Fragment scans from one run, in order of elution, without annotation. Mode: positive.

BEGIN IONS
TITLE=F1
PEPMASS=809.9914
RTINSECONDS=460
89.0600 7
133.0852 16
177.1066 6
181.0883 4
309.2788 80
310.2828 16
311.2962 7
312.2956 4
525.2856 4
806.4733 11
806.9822 19
807.4861 12
807.9833 5
809.9872 100
END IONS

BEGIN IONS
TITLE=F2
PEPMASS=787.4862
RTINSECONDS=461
133.0871 14
177.1086 13
265.2532 8
283.2617 13
309.2792 100
310.2805 23
331.1726 7
569.3189 8
730.9484 6
784.4678 40
784.9625 21
785.4650 11
785.9656 8
END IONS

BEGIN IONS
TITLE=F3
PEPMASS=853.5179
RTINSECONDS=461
89.0602 6
133.0857 8
265.2531 4
309.2783 59
310.2829 15
311.2926 3
331.1739 4
349.1767 3
375.2018 5
765.4579 3
787.4781 4
850.5064 12
851.0154 13
851.5148 6
852.0140 4
853.5125 100
END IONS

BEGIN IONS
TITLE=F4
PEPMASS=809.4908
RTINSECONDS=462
89.0606 7
133.0847 13
177.1155 5
309.2796 70
310.2834 22
311.2918 6
419.2261 4
437.2483 4
481.2635 4
806.4776 13
806.9824 10
807.4738 6
809.4861 100
END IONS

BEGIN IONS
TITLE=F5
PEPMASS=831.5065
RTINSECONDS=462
133.0855 13
177.1123 6
265.2552 3
309.2782 50
310.2809 15
311.2875 3
349.1836 4
526.2759 4
828.4899 12
828.9968 13
829.4829 7
831.5032 100
END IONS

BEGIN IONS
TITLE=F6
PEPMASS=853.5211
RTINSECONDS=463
89.0598 4
133.0845 16
265.2529 4
309.2771 49
310.2819 13
311.2912 5
850.5187 10
851.0055 15
851.5093 11
853.5113 100
END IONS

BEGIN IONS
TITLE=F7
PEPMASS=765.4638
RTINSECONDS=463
133.0868 8
177.1091 5
283.2670 5
297.2750 5
309.2797 85
310.2787 11
311.2940 7
708.9363 5
762.4545 10
762.9359 11
763.4708 5
765.4601 100
END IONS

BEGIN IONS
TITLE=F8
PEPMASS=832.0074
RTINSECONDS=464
89.0593 14
133.0847 13
177.1131 8
309.2789 60
310.2823 15
311.2918 8
349.1805 5
828.4420 7
828.4889 11
828.9975 15
829.5067 11
831.9979 100
END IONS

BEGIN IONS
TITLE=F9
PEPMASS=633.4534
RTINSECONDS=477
311.2966 9
633.4561 100
END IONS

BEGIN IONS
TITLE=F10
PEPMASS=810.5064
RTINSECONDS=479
89.0580 5
133.0853 11
243.1208 6
311.2923 47
312.2983 15
744.4555 4
807.4779 5
807.9877 11
810.4975 100
END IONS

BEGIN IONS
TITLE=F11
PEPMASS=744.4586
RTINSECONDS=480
89.0625 5
133.0849 9
155.0670 5
177.1101 7
311.2922 43
312.2961 22
664.0437 5
741.4603 5
744.4578 100
END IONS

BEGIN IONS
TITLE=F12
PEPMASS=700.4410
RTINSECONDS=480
89.0623 15
311.2932 100
312.2985 16
697.4485 11
697.9216 11
END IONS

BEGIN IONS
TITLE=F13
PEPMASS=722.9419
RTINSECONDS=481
89.0608 7
133.0852 15
311.2946 59
312.2998 11
719.4440 11
719.9356 7
722.9438 100
END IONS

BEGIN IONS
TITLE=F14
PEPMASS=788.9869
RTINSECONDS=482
89.0594 5
133.0852 11
177.1111 3
311.2950 49
312.2989 8
419.2343 3
785.4774 6
785.9821 3
786.4754 7
786.9680 4
788.9822 100
END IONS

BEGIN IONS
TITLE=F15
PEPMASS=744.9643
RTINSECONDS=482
87.0455 4
89.0602 5
133.0852 18
177.1105 10
311.2939 73
312.2968 17
741.4533 9
741.9387 10
743.4467 5
744.9582 100
END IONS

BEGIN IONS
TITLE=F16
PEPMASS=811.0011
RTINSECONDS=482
89.0608 10
113.0621 3
133.0856 10
134.0862 4
311.2935 50
312.2935 8
744.4451 4
766.4710 4
807.4822 7
807.9915 6
808.4802 7
809.4875 4
810.9983 100
END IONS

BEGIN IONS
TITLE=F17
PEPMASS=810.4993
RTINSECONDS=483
89.0598 4
125.0598 2
133.0856 16
177.1121 5
221.1411 3
311.2946 61
312.2995 10
437.2394 3
481.2690 2
569.3138 2
766.4658 3
788.9868 3
807.4850 10
807.9890 6
808.4940 5
810.4946 100
END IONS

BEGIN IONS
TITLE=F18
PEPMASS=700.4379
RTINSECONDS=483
111.0442 4
133.0866 8
177.1164 3
311.2477 4
311.2953 50
312.2997 9
345.2355 4
419.2196 3
697.4233 6
697.9147 5
698.4131 6
700.4296 100
END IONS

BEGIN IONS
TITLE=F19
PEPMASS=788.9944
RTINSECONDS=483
89.0585 3
133.0871 11
177.1095 5
287.1472 4
305.1547 2
311.2941 47
312.2981 13
313.3013 4
375.2079 3
437.2338 2
700.9418 3
722.4456 2
722.9468 3
785.4655 7
785.9781 6
786.4823 4
786.9790 3
788.9840 100
END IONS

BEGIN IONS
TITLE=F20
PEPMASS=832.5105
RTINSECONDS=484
89.0607 8
133.0858 6
134.0893 3
178.1145 3
311.2937 66
312.3022 12
331.1772 3
393.2122 3
481.2584 3
722.4266 3
744.4584 4
744.9587 4
810.4938 3
829.4995 6
830.0035 8
830.4872 4
832.5088 100
END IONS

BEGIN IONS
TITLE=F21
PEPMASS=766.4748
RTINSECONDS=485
89.0607 3
133.0868 7
134.0878 2
155.0684 2
177.1086 3
243.1235 2
311.2943 50
312.2984 10
331.1695 2
393.2115 3
700.4240 2
763.4577 7
763.9575 7
764.4570 4
764.9532 2
766.4661 100
END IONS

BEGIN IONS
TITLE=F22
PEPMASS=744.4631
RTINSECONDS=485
89.0580 2
133.0860 10
177.1096 2
239.1499 2
267.2671 2
311.2946 51
312.2984 11
393.2104 2
437.2329 2
481.2651 3
525.2876 2
656.4030 3
678.4087 3
697.3616 2
741.3887 2
741.4441 6
741.9425 4
742.4278 3
742.9510 3
744.4545 100
END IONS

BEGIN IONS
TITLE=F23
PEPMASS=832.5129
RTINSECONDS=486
133.0860 12
177.1105 5
221.1398 3
311.2926 64
312.2960 18
393.2141 3
527.3889 3
569.3060 2
744.4548 4
744.9517 3
745.4648 4
766.4726 5
829.4738 4
829.9994 6
830.4975 6
832.5062 100
END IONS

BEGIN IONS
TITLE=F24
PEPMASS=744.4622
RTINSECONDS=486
89.0593 4
113.0591 2
131.0709 1
133.0828 7
155.0697 3
177.1099 2
221.1395 2
287.1508 1
311.2331 2
311.2947 59
312.2991 17
313.2973 2
331.1747 2
375.2023 2
463.2544 1
481.2597 4
507.2822 2
526.3175 2
741.4460 7
741.9505 5
742.4504 3
744.4547 100
END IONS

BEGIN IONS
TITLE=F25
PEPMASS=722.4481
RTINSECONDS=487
89.0591 5
133.0860 8
137.0633 2
144.0662 2
177.1130 5
311.2952 59
312.2964 9
313.3033 3
481.2597 2
525.2878 2
719.4330 7
719.4879 3
719.9330 6
720.4335 4
722.4420 100
END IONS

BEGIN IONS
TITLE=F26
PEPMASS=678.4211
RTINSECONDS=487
111.0428 4
133.0878 8
177.1122 3
311.2944 55
312.2991 13
313.2996 3
675.4073 11
675.4655 4
675.9072 7
678.4167 100
END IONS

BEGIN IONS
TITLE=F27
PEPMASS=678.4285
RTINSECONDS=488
89.0606 11
133.0855 23
177.1113 8
267.2724 5
287.1502 5
311.2948 100
312.2950 23
313.2996 5
393.2009 4
437.2387 4
675.4080 18
675.9045 11
676.3998 5
END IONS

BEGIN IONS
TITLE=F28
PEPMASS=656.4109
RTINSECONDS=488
89.0592 6
155.0686 4
287.1514 7
309.2834 5
311.2938 73
312.2986 15
653.4004 11
656.4020 100
END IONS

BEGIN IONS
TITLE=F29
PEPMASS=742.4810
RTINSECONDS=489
89.0597 6
133.0847 12
177.1103 6
287.1469 3
311.2948 100
312.2965 25
331.1700 3
437.2414 4
END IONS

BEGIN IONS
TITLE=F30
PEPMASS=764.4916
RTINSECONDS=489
89.0615 8
133.0861 12
177.1098 6
305.1558 4
311.2938 100
312.2991 20
700.4290 4
700.9254 6
722.4259 3
755.4747 3
761.5030 6
762.4626 4
762.5004 6
END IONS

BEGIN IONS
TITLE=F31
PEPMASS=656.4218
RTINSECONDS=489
89.0612 6
133.0851 23
311.2958 100
312.2996 23
653.4008 11
653.9112 7
END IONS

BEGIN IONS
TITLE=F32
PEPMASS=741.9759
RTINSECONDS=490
89.0594 5
133.0844 15
155.0678 5
177.1070 3
267.2688 3
311.2935 100
312.2978 19
327.2039 4
331.1739 5
437.2313 4
525.2976 3
657.3965 4
678.4316 5
END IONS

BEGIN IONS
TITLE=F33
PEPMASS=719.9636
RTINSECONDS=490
89.0605 8
95.0506 4
109.1029 4
133.0845 25
243.1230 6
267.2686 6
311.2947 100
312.2954 20
437.2315 7
577.5192 4
578.5208 4
717.4837 9
END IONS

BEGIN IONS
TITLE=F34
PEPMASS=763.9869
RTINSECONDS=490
89.0595 4
133.0857 14
177.1083 5
311.2934 100
312.2982 19
621.3295 4
678.9241 5
679.4229 4
700.4416 4
722.4554 5
760.4896 5
761.4971 6
END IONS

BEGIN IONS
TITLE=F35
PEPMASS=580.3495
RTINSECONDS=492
309.2769 22
311.2951 11
577.3428 6
580.3500 100
END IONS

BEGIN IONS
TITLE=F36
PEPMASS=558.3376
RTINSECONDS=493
309.2805 16
311.2947 9
558.3377 100
END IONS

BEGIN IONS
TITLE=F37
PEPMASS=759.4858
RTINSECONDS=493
311.2934 13
312.2984 7
700.4344 4
700.9489 3
722.9416 3
759.4853 100
END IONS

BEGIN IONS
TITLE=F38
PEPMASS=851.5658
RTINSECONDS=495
283.2598 3
284.2662 4
847.5020 2
847.5509 2
848.5413 4
851.5699 100
END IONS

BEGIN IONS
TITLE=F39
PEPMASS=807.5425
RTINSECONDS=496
283.2657 4
311.2950 3
722.9575 2
804.5154 3
805.5143 2
807.5437 100
END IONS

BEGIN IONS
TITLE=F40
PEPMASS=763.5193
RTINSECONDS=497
311.2955 5
312.2981 2
760.4838 4
763.5176 100
END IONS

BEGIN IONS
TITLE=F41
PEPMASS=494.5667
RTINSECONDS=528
242.2800 2
494.5665 100
END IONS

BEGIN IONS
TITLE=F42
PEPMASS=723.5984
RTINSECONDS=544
61.7950 2
723.6005 100
END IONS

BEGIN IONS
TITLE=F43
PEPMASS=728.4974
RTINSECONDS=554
157.1008 6
728.4968 100
END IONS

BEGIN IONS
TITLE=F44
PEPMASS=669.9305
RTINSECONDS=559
311.2887 9
622.0340 10
667.4008 24
668.4101 18
669.9312 100
END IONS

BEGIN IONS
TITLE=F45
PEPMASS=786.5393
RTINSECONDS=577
186.1226 6
621.4114 6
786.5386 100
END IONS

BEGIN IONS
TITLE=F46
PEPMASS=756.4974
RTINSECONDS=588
475.2877 6
733.4990 6
733.9936 5
756.4919 100
END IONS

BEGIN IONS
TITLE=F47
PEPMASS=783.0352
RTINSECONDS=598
203.1250 73
533.3265 82
763.0029 100
END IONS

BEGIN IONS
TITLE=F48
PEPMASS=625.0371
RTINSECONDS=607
393.9700 2
413.9771 1
415.9727 1
455.9872 2
475.9937 2
477.9885 4
540.0061 10
541.0099 1
558.0178 4
622.0289 100
623.0314 17
END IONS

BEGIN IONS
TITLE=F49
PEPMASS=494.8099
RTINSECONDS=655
190.8692 17
226.8951 32
242.2798 18
291.8005 19
318.7912 46
326.8133 18
334.8042 25
336.8022 100
337.8104 21
354.8159 44
379.8060 34
381.8041 77
426.7979 53
427.7980 18
492.2975 19
493.2281 21
END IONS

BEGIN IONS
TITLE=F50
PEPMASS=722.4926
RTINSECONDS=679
439.2053 12
495.2656 77
496.2711 17
497.2730 4
551.3297 100
552.3322 31
553.3319 9
607.3924 82
608.3942 40
609.4009 10
663.3718 5
663.4545 81
664.4623 30
665.4615 7
685.3218 3
685.4376 80
686.4393 19
END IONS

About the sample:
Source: Leptospira
MS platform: maXis
Strain: Manilae
Medium: minimal medium
Method: C18 LC-MS/MS positive mode, maXis
Data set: Leptospira-media-test
Tags: Leptospira media
Repository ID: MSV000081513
